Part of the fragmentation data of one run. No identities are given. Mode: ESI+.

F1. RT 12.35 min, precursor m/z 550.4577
"m/z","RelativeIntensity"
"202.1080","7"
"315.1913","9"
"350.1540","6"
"413.2856","6"
"481.2625","8"
"492.5442","9"
"493.5252","6"
"503.9163","6"
"508.5364","10"
"547.4283","23"
"548.3792","11"
"548.4274","6"
"548.6014","7"
"550.4534","100"

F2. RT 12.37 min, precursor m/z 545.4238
"m/z","RelativeIntensity"
"128.1502","1"
"158.9606","1"
"216.0779","1"
"226.9523","1"
"234.1701","1"
"275.1969","1"
"293.2067","2"
"361.2364","2"
"362.2386","2"
"373.4435","1"
"543.3447","1"
"543.3872","1"
"543.4363","2"
"545.4180","100"

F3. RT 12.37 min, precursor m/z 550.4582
"m/z","RelativeIntensity"
"158.9692","3"
"230.2458","3"
"254.2848","3"
"392.3570","3"
"396.7886","3"
"481.2622","4"
"493.5696","5"
"540.3927","4"
"547.4261","21"
"548.3433","4"
"548.4288","9"
"548.5607","4"
"548.8347","3"
"550.4545","100"

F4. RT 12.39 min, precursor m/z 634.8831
"m/z","RelativeIntensity"
"158.9649","55"
"193.0836","9"
"226.9520","100"
"282.3080","11"
"294.9357","10"
"362.9276","74"
"430.9152","47"
"431.3498","9"
"431.9245","12"
"483.5359","9"
"498.9053","24"
"566.8935","14"
"569.3113","16"
"631.4883","14"

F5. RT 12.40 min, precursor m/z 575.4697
"m/z","RelativeIntensity"
"123.1134","6"
"270.9745","6"
"371.1632","13"
"439.0972","6"
"509.1346","8"
"509.4399","9"
"510.4529","6"
"530.4410","6"
"572.5109","8"
"572.5740","6"
"573.3600","10"
"573.3903","6"
"573.4465","6"
"575.4670","100"

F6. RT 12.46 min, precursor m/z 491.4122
"m/z","RelativeIntensity"
"203.9231","4"
"209.1456","4"
"226.9537","4"
"242.2816","9"
"268.2935","5"
"270.3396","5"
"290.0754","4"
"408.0955","4"
"427.1939","4"
"447.3599","5"
"488.8320","4"
"489.3120","6"
"489.3984","4"
"491.4073","100"

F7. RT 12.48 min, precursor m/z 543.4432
"m/z","RelativeIntensity"
"105.0731","4"
"226.9533","4"
"313.2127","5"
"314.2102","5"
"322.3409","3"
"388.8567","3"
"410.1565","3"
"444.0954","3"
"482.3711","5"
"540.3561","5"
"540.4942","7"
"541.4202","17"
"541.5057","8"
"543.4386","100"

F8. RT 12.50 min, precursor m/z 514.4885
"m/z","RelativeIntensity"
"210.1164","40"
"226.9527","100"
"243.0235","34"
"253.2240","43"
"285.1880","35"
"286.9047","40"
"314.3726","36"
"449.3998","34"
"474.2379","41"
"474.4852","43"
"511.1759","34"
"511.5475","48"
"512.3329","34"
"512.4068","66"

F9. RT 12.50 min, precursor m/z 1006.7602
"m/z","RelativeIntensity"
"158.9670","21"
"226.9514","100"
"362.9263","15"
"379.9253","14"
"430.9196","15"
"466.5399","13"
"491.4042","21"
"494.5596","35"
"495.5636","22"
"566.8772","14"
"702.8683","15"
"838.8338","25"
"872.8069","13"
"934.3511","12"

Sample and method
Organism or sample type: Cyanobacteria
Acquired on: maXis
Study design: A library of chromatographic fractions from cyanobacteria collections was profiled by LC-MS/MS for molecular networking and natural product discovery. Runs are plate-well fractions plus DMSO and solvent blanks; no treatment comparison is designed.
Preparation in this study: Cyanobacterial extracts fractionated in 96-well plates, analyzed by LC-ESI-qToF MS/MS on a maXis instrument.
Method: LC-ESI-qToF MS/MS, maXis
Data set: Cyanobacteria
